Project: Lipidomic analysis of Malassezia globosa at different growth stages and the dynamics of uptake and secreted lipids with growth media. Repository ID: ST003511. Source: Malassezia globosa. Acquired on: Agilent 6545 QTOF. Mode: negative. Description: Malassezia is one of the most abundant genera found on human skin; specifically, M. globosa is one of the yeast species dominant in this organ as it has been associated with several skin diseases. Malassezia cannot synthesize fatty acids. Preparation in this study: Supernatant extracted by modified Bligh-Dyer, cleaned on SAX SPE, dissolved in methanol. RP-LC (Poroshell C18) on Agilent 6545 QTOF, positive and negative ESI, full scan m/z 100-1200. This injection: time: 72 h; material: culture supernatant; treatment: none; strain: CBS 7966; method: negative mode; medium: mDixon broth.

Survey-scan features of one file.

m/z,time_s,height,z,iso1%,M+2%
415.308,1447,2.5e3,-,-,-
415.321,1449,2.9e3,-,-,-
187.004,1449,2.7e3,-,-,-
416.324,1450,2.3e3,-,-,-
191.001,1450,5.6e3,-,-,-
1897.450,1451,1.4e4,1,185,-
204.000,1451,5.0e3,-,-,-
456.303,1451,2.9e3,-,-,-
1176.783,1451,2.3e3,1,58,-
219.049,1451,1.4e4,-,-,-
291.051,1451,1.2e4,1,10,-
145.049,1451,5.0e3,-,-,-
298.049,1451,2.5e3,-,-,-
290.055,1451,9.3e3,-,-,-
371.067,1451,4.9e3,-,-,-
304.051,1451,3.4e3,-,-,-
319.100,1451,3.2e3,-,-,-
265.052,1451,2.5e3,-,-,-
204.997,1452,8.2e3,-,-,-
218.053,1452,7.3e3,-,-,-
105.017,1452,3.4e3,-,-,-
318.104,1452,2.9e3,-,-,-
144.052,1452,2.5e3,-,-,-
429.268,1452,5.7e3,-,-,-
529.464,1452,3.3e3,-,-,-
1175.779,1452,3.0e3,-,-,-
457.300,1453,1.2e4,-,-,-
415.308,1454,2.7e3,-,-,-
445.318,1455,4.5e3,1,43,-
417.323,1458,6.3e3,-,-,-
657.395,1458,1.8e4,1,47,-
459.315,1458,7.5e3,-,-,-
473.313,1458,6.7e3,-,-,-
415.316,1459,2.8e3,-,-,-
458.315,1459,4.3e3,-,-,-
413.309,1459,3.3e3,-,-,-
429.304,1460,2.6e3,-,-,-
461.312,1460,4.3e3,-,-,-
460.316,1461,3.6e3,-,-,-
501.362,1461,4.0e3,1,36,-
134.895,1461,2.4e3,-,-,-
1974.470,1462,2.7e4,1,89,62
1971.469,1462,9.4e3,1,185,-
415.309,1462,2.7e3,-,-,-
132.867,1463,2.4e3,-,-,-
565.380,1464,7.3e3,-,-,-
115.002,1464,3.4e3,-,-,-
191.000,1465,5.5e3,-,-,-
305.048,1465,4.4e3,1,15,16
277.055,1465,2.9e3,-,-,-
144.052,1465,3.5e3,-,-,-
319.100,1465,3.5e3,-,-,-
289.058,1465,3.2e3,-,-,-
145.049,1465,6.3e3,1,8,-
103.002,1465,3.0e3,-,-,-
1176.783,1465,2.7e3,-,-,-
290.055,1466,1.0e4,-,-,-
304.052,1466,4.7e3,-,-,-
529.464,1466,3.1e3,-,-,-
763.602,1466,3.7e3,1,47,-
158.012,1466,4.0e3,-,-,-
1175.779,1466,3.2e3,-,-,-
318.104,1466,3.2e3,-,-,-
566.383,1467,3.3e3,-,-,-
761.600,1468,1.1e4,-,-,-
460.317,1470,3.7e3,-,-,-
293.179,1470,4.8e3,-,-,-
474.316,1470,2.7e3,-,-,-
132.923,1471,3.0e3,-,-,-
762.603,1472,6.9e3,-,-,-
489.316,1472,2.5e3,1,25,26
415.316,1472,2.7e3,-,-,-
240.061,1473,2.9e3,-,-,-
729.618,1473,4.5e3,-,-,-
314.080,1473,2.6e3,-,-,-
130.017,1473,4.2e3,-,-,-
452.296,1473,3.6e3,-,-,-
130.000,1474,7.8e3,-,-,-
145.049,1474,6.1e3,-,-,-
319.100,1474,2.8e3,-,-,-
265.052,1474,2.6e3,-,-,-
277.055,1474,3.9e3,-,-,-
318.104,1474,2.8e3,-,-,-
305.048,1475,4.1e3,1,22,-
165.001,1475,2.5e3,-,-,-
191.000,1475,6.7e3,-,-,-
144.052,1475,3.0e3,-,-,-
337.206,1476,2.9e3,-,-,-
223.029,1476,1.4e4,1,20,-
371.067,1476,5.9e3,-,-,-
239.060,1477,1.2e4,-,-,-
165.041,1477,1.1e4,-,-,-
297.048,1477,1.0e4,1,30,-
313.079,1477,8.9e3,-,-,-
458.314,1478,2.5e3,-,-,-
487.310,1479,1.8e4,-,-,-
486.314,1479,7.9e3,-,-,-
509.318,1479,2.9e3,-,-,-
730.621,1481,2.6e3,-,-,-
291.052,1481,1.5e4,-,-,-
218.053,1481,8.9e3,-,-,-
219.049,1482,1.7e4,-,-,-
318.104,1482,2.7e3,-,-,-
217.053,1482,2.6e3,-,-,-
290.055,1482,1.3e4,-,-,-
104.021,1482,2.4e3,-,-,-
451.293,1483,9.5e3,-,-,-
746.616,1483,3.9e3,1,29,-
445.318,1484,3.8e3,1,29,-
149.009,1484,2.7e3,-,-,-
486.314,1484,4.4e3,-,-,-
487.310,1485,1.1e4,1,32,-
453.290,1485,5.1e3,-,-,-
264.055,1486,2.4e3,-,-,-
289.058,1486,4.1e3,-,-,-
745.612,1487,6.5e3,-,-,-
130.996,1487,1.4e4,-,-,-
113.003,1487,2.6e3,-,-,-
265.052,1487,2.7e3,-,-,-
486.314,1490,3.9e3,-,-,-
139.007,1491,2.5e3,-,-,-
105.017,1495,4.5e3,-,-,-
289.058,1496,3.3e3,-,-,-
277.055,1496,3.8e3,-,-,-
133.010,1502,2.3e3,-,-,-
1035.992,1509,5.3e3,-,-,-
103.057,1513,2.7e3,-,-,-
204.056,1523,3.9e3,-,-,-
205.053,1523,1.2e4,-,-,-
1033.988,1532,1.3e5,-,-,-
128.999,1534,2.5e3,-,-,-
1034.990,1543,2.7e4,-,-,-
112.986,1545,1.3e4,-,-,-
1033.988,1581,1.2e5,-,-,-
104.997,1600,2.6e3,-,-,-
248.961,1607,3.0e3,-,-,-
415.316,1608,2.5e3,-,-,-
445.318,1609,3.7e3,-,-,-
458.318,1609,2.8e3,-,-,-
415.309,1610,2.8e3,-,-,-
415.323,1610,2.4e3,-,-,-
459.315,1610,5.3e3,-,-,-
293.179,1613,3.4e3,-,-,-
339.201,1614,2.5e3,-,-,-
132.923,1614,4.7e3,-,-,-
325.185,1615,3.6e3,-,-,-
755.625,1616,3.0e3,-,-,-
311.170,1616,2.6e3,-,-,-
488.313,1618,2.4e4,1,30,-
429.304,1619,2.8e3,-,-,-
487.311,1619,7.5e4,-,-,-
103.002,1619,2.8e3,-,-,-
417.323,1620,3.6e3,-,-,-
486.313,1621,3.7e4,-,-,-
218.928,1621,2.4e3,-,-,-
485.317,1622,5.2e3,-,-,-
115.921,1624,5.9e3,-,-,-
531.318,1625,3.6e3,-,-,-
514.326,1626,5.8e3,-,-,-
462.314,1626,3.8e3,-,-,-
515.323,1626,7.8e3,1,44,24
143.901,1626,2.4e3,-,-,-
116.929,1627,3.3e3,-,-,-
460.314,1628,6.3e3,-,-,-
461.311,1628,1.2e4,-,-,-
104.001,1631,3.1e3,-,-,-
104.997,1632,6.5e3,-,-,-
161.004,1637,2.8e3,-,-,-
132.013,1638,4.7e3,-,-,-
149.004,1638,2.7e3,-,-,-
202.019,1639,2.6e3,-,-,-
130.017,1639,4.8e3,-,-,-
233.009,1639,2.4e3,-,-,-
158.012,1641,7.7e3,-,-,-
204.017,1641,3.4e3,-,-,-
175.004,1642,3.4e3,-,-,-
159.009,1643,9.3e3,-,-,-
205.014,1643,4.4e3,-,-,-
131.014,1645,5.9e3,-,-,-
203.017,1646,3.0e3,-,-,-
133.009,1647,6.2e3,-,-,-
221.024,1654,2.5e3,-,-,-
177.017,1655,2.8e3,-,-,-
223.798,1679,2.6e3,-,-,-
125.900,1685,4.0e3,-,-,-
134.008,1697,3.1e3,-,-,-
968.006,1700,4.0e3,-,-,-
178.016,1710,2.4e3,-,-,-
135.005,1710,4.1e3,-,-,-
153.016,1719,2.4e3,-,-,-
155.011,1720,2.8e3,-,-,-
170.833,1802,3.0e3,-,-,-
1033.988,1805,8.3e4,-,-,-
